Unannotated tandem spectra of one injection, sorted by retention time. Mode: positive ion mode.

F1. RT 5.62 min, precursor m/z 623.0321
m/z I
623.0312 100.0
540.0043 79.0
477.9860 28.8
558.0146 24.6
393.9637 16.9
455.9819 15.5
475.9900 15.4
413.9715 10.3
415.9669 10.2
331.9438 8.8
541.0056 8.4
351.9515 6.8
501.2278 5.5
457.9775 5.4
289.9317 5.3
395.9601 4.2

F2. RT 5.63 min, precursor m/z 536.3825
m/z I
500.4047 100.0
414.3288 44.4
501.4083 31.6
415.3324 11.5
502.4112 5.9
416.3347 1.7
536.3851 1.5
498.3868 1.5
533.2493 1.2
480.3400 1.2
167.9725 1.1
534.2543 1.1
117.0421 1.0

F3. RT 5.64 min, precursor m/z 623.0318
m/z I
623.0314 100.0
540.0037 84.4
477.9853 33.1
558.0145 28.5
475.9904 17.6
393.9637 17.6
501.2260 14.8
455.9829 14.7
415.9667 12.5
413.9712 11.3
331.9448 10.0
541.0073 8.8
289.9319 6.3
351.9516 6.1
457.9792 5.6
502.2278 5.4
298.2984 4.6
373.9582 4.1
353.9474 4.0
269.9236 3.9
478.9854 3.7
287.9377 3.7
519.2347 3.6

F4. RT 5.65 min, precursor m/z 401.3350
m/z I
401.3347 100.0
383.3232 33.4
175.0913 30.5
95.0560 23.3
159.0947 20.7
365.3114 16.4
121.0748 15.5
157.0794 14.9
145.0783 14.2
109.0739 14.0
147.0938 13.0
133.0767 12.5
384.3280 11.2
107.0578 10.3
81.0383 10.3
161.0748 10.1
105.0408 10.1
173.1119 9.6
135.0931 9.5
163.0899 8.9
149.0735 8.3
161.1109 8.2
197.1139 8.0
131.0612 8.0
123.0904 7.8
171.0956 7.8
149.1100 7.8
201.1085 7.0

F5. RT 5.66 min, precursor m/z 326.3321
m/z I
326.3322 100.0
256.2498 50.9
257.2530 8.0
102.0626 2.6
158.1320 2.1
88.0453 2.0
116.0797 1.2
172.1490 1.1
258.2566 1.0
144.1148 1.0
284.2840 0.8
186.1665 0.7
85.0705 0.6
88.0811 0.5

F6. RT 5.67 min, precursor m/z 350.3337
m/z I
350.3335 100.0
268.2501 19.2
83.0538 18.4
135.0928 12.2
114.0643 11.1
97.0713 10.6
121.0745 9.6
109.0731 8.3
128.0811 8.2
233.2103 8.2
149.1096 8.1
95.0562 7.3
142.0987 6.9
125.0690 6.1
100.0481 5.9
111.0887 5.8
251.2217 5.8
163.1263 5.7
93.0388 5.6
111.0528 5.4
107.0574 5.2
117.0427 5.0
139.0870 4.7
184.1510 4.6
81.0385 4.5
177.1426 4.5
100.0835 4.5
137.1080 4.4

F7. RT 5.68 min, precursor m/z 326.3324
m/z I
326.3323 100.0
256.2499 55.2
257.2534 9.0
88.0448 3.3
102.0626 3.2
158.1324 2.0
116.0801 1.5
172.1489 1.3
144.1151 1.1
258.2564 1.1
284.2834 0.9
130.0971 0.8
71.0521 0.6
74.0272 0.6

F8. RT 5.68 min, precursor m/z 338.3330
m/z I
256.2500 100.0
338.3328 21.8
257.2532 16.7
102.0628 2.8
88.0450 2.3
258.2557 1.8
116.0803 1.2

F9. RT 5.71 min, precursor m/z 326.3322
m/z I
326.3321 100.0
256.2497 53.1
257.2536 9.5
102.0625 2.4
88.0451 2.2
158.1322 1.6
116.0804 1.5
144.1155 1.1
172.1491 1.0
258.2564 0.9
324.3151 0.9
186.1669 0.7
83.0532 0.6
200.1826 0.6

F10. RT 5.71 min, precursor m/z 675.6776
m/z I
338.3329 100.0
339.3363 25.7
256.2499 15.0
340.3394 2.7
257.2533 2.6

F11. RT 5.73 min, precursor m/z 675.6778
m/z I
338.3330 100.0
339.3362 26.7
256.2502 15.9
340.3396 2.9
257.2533 2.9

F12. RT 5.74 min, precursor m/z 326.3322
m/z I
326.3320 100.0
256.2498 53.4
257.2529 8.2
102.0628 2.9
88.0449 2.9
158.1321 1.9
116.0800 1.2
144.1151 1.0
172.1489 0.9
258.2574 0.9
324.3158 0.9
284.2835 0.8
130.0969 0.7
71.0519 0.6
186.1666 0.6

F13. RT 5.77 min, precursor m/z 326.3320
m/z I
326.3320 100.0
256.2497 59.1
257.2531 8.6
324.3170 4.6
88.0454 4.0
158.1319 2.7
102.0628 2.7
242.2328 2.5
270.2679 2.0
284.2851 1.5
172.1456 1.2
116.0794 1.2
144.1149 1.2
72.0094 1.1
155.0631 1.0
130.0996 0.9
258.2567 0.8
88.0834 0.8
186.1635 0.8
142.0981 0.7
169.0802 0.7
95.0561 0.7
184.1497 0.7
170.1335 0.7
173.0744 0.7
85.0344 0.7
83.0544 0.6
156.1146 0.6

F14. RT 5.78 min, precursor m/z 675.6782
m/z I
338.3335 100.0
339.3363 34.0
256.2502 22.4
257.2536 4.0
340.3398 3.7
338.8555 1.2

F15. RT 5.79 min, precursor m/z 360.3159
m/z I
360.3141 100.0
280.2532 26.8
94.0362 13.0
117.0430 11.3
123.0882 8.1
197.1142 7.5
135.0944 7.3
358.3064 7.3
83.0525 7.3
93.0384 7.1
109.0714 6.8
181.0807 6.8
105.0411 6.8
95.0559 6.1
97.0699 6.1
237.1119 5.9
219.0597 5.6
176.0874 5.5
344.2359 5.5
190.1038 5.4
115.0269 5.3
131.0591 4.9
133.0766 4.9
120.0178 4.8
187.1316 4.7
265.2406 4.6
159.0972 4.5
177.1468 4.4

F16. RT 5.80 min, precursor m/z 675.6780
m/z I
338.3336 100.0
339.3365 34.0
256.2503 22.4
257.2535 4.1
340.3399 3.6
338.8558 1.2
556.4331 1.1

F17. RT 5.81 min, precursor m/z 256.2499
m/z I
256.2500 100.0
88.0450 10.0
102.0622 9.1
116.0805 3.3
130.0986 2.2
74.0259 1.5
144.1151 1.4
172.1488 1.3
95.0557 1.2
186.1676 1.1
158.1309 0.9
83.0524 0.9
109.0735 0.8
200.1809 0.8
121.0750 0.7
111.0522 0.6
214.1976 0.6
86.0289 0.6
71.0159 0.6
100.0460 0.6
238.2383 0.6
69.0351 0.5
114.0641 0.5
85.0700 0.5

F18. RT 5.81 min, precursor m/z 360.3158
m/z I
360.3156 100.0
280.2535 24.7
125.0709 13.5
105.0424 13.5
81.0375 13.4
282.2666 12.4
120.0174 12.2
95.0556 11.8
107.0571 11.7
109.0720 11.5
135.0897 10.9
97.0712 10.7
83.0539 8.6
94.0354 8.5
117.0417 7.7
344.2329 7.6
229.0856 7.4
149.1092 7.2
114.0634 7.0
358.3017 6.7
277.1464 6.5
111.0887 6.3
163.1286 6.1
235.1283 5.5
69.0359 5.5
142.1004 5.3
111.0541 5.2
219.1000 4.5

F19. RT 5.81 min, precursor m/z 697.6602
m/z I
360.3156 100.0
338.3332 33.7
364.3498 30.0
361.3191 28.4
339.3354 5.0
362.3271 4.7
365.3522 4.1
256.2498 3.7
311.2845 2.8

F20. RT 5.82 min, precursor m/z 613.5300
m/z I
613.5298 100.0
553.4722 61.4
554.4752 24.5
391.3980 21.3
117.0430 16.0
392.4008 5.8
555.4784 5.5
119.0592 3.8
355.0614 3.2
118.0475 2.1
247.0985 1.8
105.0418 1.7
611.5174 1.7
611.4188 1.4
551.4548 1.4
219.1006 1.3
173.1107 1.3
611.3750 1.2
321.3180 1.2
231.1000 1.2
452.3430 1.1
284.9987 1.1
133.0773 1.1
163.0549 1.1
131.0602 1.0
205.0822 1.0
611.4701 1.0
611.3042 1.0

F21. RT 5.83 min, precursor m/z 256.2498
m/z I
256.2497 100.0
88.0449 10.5
102.0626 9.7
116.0799 4.8
130.0981 3.3
144.1152 1.8
74.0273 1.2
200.1831 1.1
158.1319 1.1
85.0338 1.1
97.0349 1.0
172.1498 0.9
100.0475 0.9
214.2010 0.8
69.0367 0.8
83.0540 0.8
97.0722 0.7
114.0643 0.7
186.1671 0.7
95.0557 0.7
71.0160 0.7
71.0532 0.6
93.0403 0.6
238.2342 0.5

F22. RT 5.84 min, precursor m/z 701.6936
m/z I
364.3498 100.0
338.3328 99.4
365.3533 28.4
339.3361 25.4
256.2497 13.4
361.3194 7.5
360.3152 6.5
366.3564 3.4
340.3401 2.9
282.2668 2.6
257.2536 2.2
362.3272 1.6

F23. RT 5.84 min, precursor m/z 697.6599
m/z I
338.3329 100.0
364.3499 96.3
360.3155 41.5
256.2500 14.3
365.3530 13.5
339.3362 12.7
361.3191 10.6
311.2845 2.8
282.2676 2.4
362.3282 1.8
257.2525 1.4
100.0834 1.2

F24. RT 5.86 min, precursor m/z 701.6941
m/z I
364.3498 100.0
338.3332 93.7
365.3533 28.1
339.3366 24.3
256.2501 14.7
366.3565 3.7
282.2658 2.6
340.3408 2.5
257.2542 2.4
100.0832 1.7
565.2991 1.7
698.6805 1.2
117.0430 1.1

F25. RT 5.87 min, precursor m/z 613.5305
m/z I
613.5302 100.0
553.4715 64.0
554.4753 24.6
391.3984 20.6
117.0432 10.4
392.4020 6.7
555.4779 6.2
119.0584 1.9
611.5185 1.8
611.4023 1.5
247.0967 1.4
452.3480 1.3
105.0417 1.3
163.0544 1.3
231.1002 1.2
611.3119 1.1
131.0608 1.1
355.0618 1.1
115.0281 1.1
229.0858 1.1
321.3197 1.0
173.1130 0.9
118.0480 0.9
219.1013 0.9
162.0703 0.9
551.4539 0.8
205.0836 0.7
145.0772 0.7

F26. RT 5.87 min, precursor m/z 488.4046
m/z I
488.4046 100.0
402.3279 72.5
164.0856 22.8
403.3317 21.5
176.0866 12.2
194.0992 8.8
135.0562 8.3
165.0697 7.7
147.0575 6.9
162.0698 6.0
400.3160 4.9
430.3254 4.4
404.3342 2.8
119.0589 2.2
190.0666 1.8
121.0373 1.7
177.0909 1.6
486.4614 1.5
163.0536 1.3
131.0601 1.2
192.0840 1.2
401.3190 1.1
107.0567 1.1
431.3322 1.1
486.4112 1.0
105.0427 1.0
485.3219 0.9
174.0712 0.9

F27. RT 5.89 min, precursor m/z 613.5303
m/z I
613.5300 100.0
553.4711 63.0
554.4741 23.5
391.3982 20.4
117.0429 9.7
392.4013 6.5
555.4789 4.3
119.0592 2.0
247.0974 1.5
611.5142 1.3
452.3480 1.1
105.0425 1.0
611.4103 1.0
173.1124 1.0
355.0615 0.9
229.0851 0.9
163.0535 0.8
231.1009 0.8
393.4050 0.8
363.1657 0.8
219.0993 0.8
245.0820 0.8
551.4556 0.8
162.0699 0.7
610.5067 0.7
115.0273 0.7
91.0231 0.7
131.0611 0.7

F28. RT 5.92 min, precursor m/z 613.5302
m/z I
613.5306 100.0
553.4713 64.8
554.4746 23.7
391.3983 20.9
117.0435 9.7
392.4016 6.1
555.4770 4.4
119.0589 2.4
452.3452 1.8
247.0984 1.6
118.0465 1.2
231.1016 1.2
229.0862 1.1
105.0421 1.0
163.0539 1.0
611.5171 1.0
115.0271 1.0
556.4896 0.9
363.1670 0.9
162.0694 0.9
393.4042 0.8
219.0996 0.8
611.3970 0.8
321.3197 0.8
91.0237 0.8
453.3535 0.7
133.0767 0.7
610.5211 0.7

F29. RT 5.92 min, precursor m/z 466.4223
m/z I
279.2560 100.0
448.4109 21.1
280.2599 18.0
97.0723 10.2
296.2839 8.8
153.1053 8.5
170.1324 8.0
84.0492 7.4
449.4131 6.6
378.3657 6.5
135.0928 6.2
83.0537 6.1
261.2457 5.9
95.0562 4.3
117.0434 4.1
111.0890 3.8
109.0742 3.1
149.1096 2.8
111.0529 2.5
121.0744 2.4
379.3692 2.4
380.3441 2.4
163.1266 2.3
69.0360 2.3
123.0921 2.1
464.4190 2.1
107.0574 2.0
85.0709 1.7

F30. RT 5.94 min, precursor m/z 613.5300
m/z I
613.5304 100.0
553.4716 61.2
554.4750 25.9
391.3987 19.3
117.0434 10.1
392.4028 6.2
555.4789 4.7
119.0597 2.1
247.0981 2.1
452.3450 1.5
611.5108 1.3
118.0472 1.1
231.1006 1.1
498.3919 1.1
321.3159 1.1
173.1123 1.0
363.1674 1.0
393.4063 0.9
611.4017 0.9
105.0411 0.8
163.0550 0.8
115.0264 0.8
219.0987 0.8
162.0705 0.8
556.4855 0.7
131.0605 0.7
133.0757 0.7

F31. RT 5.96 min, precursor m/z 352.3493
m/z I
270.2665 100.0
352.3491 25.6
271.2702 17.3
102.0630 1.9
199.9476 1.8
88.0450 1.8
272.2716 1.7
116.0806 1.2

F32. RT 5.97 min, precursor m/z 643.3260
m/z I
471.2794 100.0
507.2572 88.0
543.2338 47.2
545.2318 28.6
509.2546 28.4
363.1700 26.3
472.2825 26.2
203.0979 26.1
508.2602 21.7
374.1865 16.6
544.2363 14.6
334.2981 13.9
399.1480 9.7
410.1629 7.5
641.4191 6.3
643.3263 6.1
543.3652 5.8
546.2341 5.8
364.1737 5.3
291.1432 5.0
246.1434 4.6
283.2498 3.9
510.2563 3.9
117.0433 3.8
375.1914 3.5
473.2863 3.5
204.1006 3.3
579.3415 2.9

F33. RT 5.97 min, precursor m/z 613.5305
m/z I
613.5302 100.0
553.4712 60.0
554.4749 25.0
391.3984 21.3
117.0434 10.3
392.4007 4.9
555.4796 4.5
247.0974 2.6
498.3904 2.5
119.0591 1.7
231.1017 1.2
611.5180 1.1
611.4146 1.0
363.1650 1.0
393.4069 1.0
105.0419 1.0
229.0856 0.9
131.0620 0.9
163.0529 0.9
412.3110 0.9
551.4562 0.9
452.3459 0.8
115.0268 0.8
133.0779 0.7
118.0471 0.7
162.0706 0.7
321.3158 0.7
219.0998 0.7

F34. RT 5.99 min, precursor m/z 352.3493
m/z I
270.2668 100.0
352.3496 23.2
271.2699 17.0
102.0627 2.6
88.0452 2.3
272.2734 1.7
116.0806 1.0

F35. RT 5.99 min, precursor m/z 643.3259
m/z I
507.2570 100.0
471.2790 96.3
334.2994 55.4
543.2347 47.3
509.2551 31.0
545.2318 30.6
203.0980 27.5
508.2608 26.7
363.1704 26.2
472.2835 25.9
544.2367 15.3
374.1859 14.8
399.1483 10.2
410.1656 8.0
335.3020 6.7
543.3631 6.3
643.3244 5.9
312.3153 5.6
510.2589 5.6
291.1447 4.8
641.4172 4.8
364.1732 4.8
546.2356 4.8
246.1452 4.2
579.3398 3.8
283.2515 3.7
473.2854 3.6
401.1440 3.4

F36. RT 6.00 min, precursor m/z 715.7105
m/z I
364.3498 100.0
352.3490 98.3
365.3528 28.8
353.3528 26.9
270.2668 11.0
312.3159 5.4
366.3559 3.5
354.3557 2.9
282.2675 2.5
271.2691 2.4
313.3193 1.4
712.6989 1.2
713.6966 1.1
100.0830 1.1
405.3092 1.0

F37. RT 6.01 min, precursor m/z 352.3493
m/z I
270.2664 100.0
352.3491 23.4
271.2697 16.9
102.0628 2.3
88.0450 2.1
272.2725 1.8
116.0802 1.3

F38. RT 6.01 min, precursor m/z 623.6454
m/z I
312.3160 100.0
622.0289 60.4
313.3194 21.9
540.0048 7.2
477.9867 2.7
314.3226 2.5
558.0158 2.3
393.9644 1.5
475.9902 1.4
455.9829 1.3

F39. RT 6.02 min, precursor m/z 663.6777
m/z I
312.3158 100.0
352.3494 58.9
313.3194 21.4
353.3520 15.1
270.2664 8.9
314.3226 2.3
354.3556 1.8
271.2697 1.8

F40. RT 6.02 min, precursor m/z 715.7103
m/z I
364.3501 100.0
352.3495 96.8
365.3530 30.2
353.3529 27.5
270.2666 12.2
366.3550 3.3
354.3567 3.1
312.3158 2.3
271.2699 2.2
282.2672 2.2
712.6953 1.5
117.0433 1.2
100.0831 1.2

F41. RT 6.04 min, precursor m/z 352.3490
m/z I
270.2665 100.0
352.3490 24.0
271.2700 17.2
102.0629 2.2
88.0451 2.2
272.2729 1.6
116.0803 1.1

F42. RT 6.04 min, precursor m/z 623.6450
m/z I
622.0284 100.0
312.3160 70.3
313.3196 15.3
540.0038 12.1
477.9858 4.4
558.0154 4.0
475.9896 2.6
393.9641 2.6
455.9834 2.4
314.3223 1.8
415.9663 1.7
413.9703 1.6
331.9439 1.4
541.0082 1.4

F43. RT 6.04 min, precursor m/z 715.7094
m/z I
364.3500 100.0
352.3493 96.2
365.3533 28.6
353.3521 25.5
270.2660 12.0
366.3567 3.8
354.3562 3.3
282.2675 2.5
271.2690 2.2
712.6981 1.6
100.0831 1.4
312.3167 1.3
117.0429 1.2
713.6949 1.1

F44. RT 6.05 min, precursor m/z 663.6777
m/z I
312.3163 100.0
352.3494 59.5
313.3194 23.0
353.3527 14.5
270.2670 9.3
533.2739 3.2
314.3233 2.6
354.3569 2.0
241.1211 1.5
271.2700 1.5
329.1030 1.0

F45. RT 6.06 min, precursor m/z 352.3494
m/z I
270.2665 100.0
352.3490 21.2
271.2701 17.7
102.0627 2.8
88.0450 2.6
272.2732 1.9
116.0802 1.1

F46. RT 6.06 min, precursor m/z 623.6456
m/z I
312.3159 100.0
622.0286 62.6
313.3194 22.1
540.0038 7.6
477.9862 2.7
558.0154 2.4
314.3230 2.2
393.9642 1.6
475.9904 1.4
455.9827 1.3

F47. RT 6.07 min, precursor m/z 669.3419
m/z I
533.2730 100.0
534.2766 30.9
535.2714 30.9
203.0977 15.1
425.1643 12.3
497.2954 7.6
436.1818 7.4
569.2504 6.9
536.2751 6.7
605.3578 5.3
571.2476 4.7
389.1860 4.5
427.1616 3.4
400.2036 3.3
353.1397 3.3
312.3159 3.3
313.3185 3.2
426.1682 2.8
669.3428 2.7
633.3626 2.7
329.1035 2.3
570.2559 2.3
357.1013 2.1
498.2995 2.1
438.1771 2.1
607.3562 2.0
389.1266 1.9
204.1005 1.8

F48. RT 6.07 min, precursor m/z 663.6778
m/z I
312.3158 100.0
352.3491 60.1
313.3188 23.3
353.3525 15.8
270.2667 9.8
533.2729 2.9
314.3222 2.3
271.2690 1.7
354.3549 1.6
241.1201 1.4

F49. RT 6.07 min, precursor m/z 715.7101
m/z I
352.3497 100.0
364.3501 99.0
365.3533 27.8
353.3522 23.2
270.2667 13.8
712.6986 9.3
713.6999 6.8
312.3145 6.1
117.0431 4.6
405.3092 4.3
407.3288 4.0
403.3057 4.0
366.3568 3.8
354.3547 3.5
713.3668 3.2
105.0409 2.9
713.4507 2.9
282.2673 2.8
441.1205 2.6
271.2691 2.1
119.0585 2.0
145.0788 2.0
713.5596 2.0
313.3205 2.0
162.0690 1.8
402.3299 1.7
174.0714 1.7
401.3350 1.6

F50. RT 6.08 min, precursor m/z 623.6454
m/z I
312.3160 100.0
622.0289 55.2
313.3193 21.9
540.0043 7.4
477.9860 2.8
558.0151 2.4
314.3226 2.4
475.9898 1.9
393.9638 1.7
455.9827 1.4
413.9709 1.2
415.9663 1.1
331.9435 1.0

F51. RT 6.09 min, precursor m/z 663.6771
m/z I
312.3163 100.0
352.3495 57.2
313.3197 22.4
353.3529 15.6
270.2672 10.4
533.2732 6.9
241.1199 2.9
354.3570 2.1
314.3237 2.0
271.2701 1.9
329.1032 1.7
203.0973 1.3
357.1005 1.2
389.1280 1.1
213.1245 1.1

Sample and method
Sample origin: Moorena bouillonii
Mass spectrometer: impact HD
Sample: shrimp association: nonshrimp; extract: dichloromethane-methanol (2:1); material: cyanobacterial biomass; latitude and longitude as deposited: 13.44 N, 144.64 E; setting: Guam
Project: Moorena bouillonii extracts
Keywords: Cyanobacterium, Moorena bouillonii
Repository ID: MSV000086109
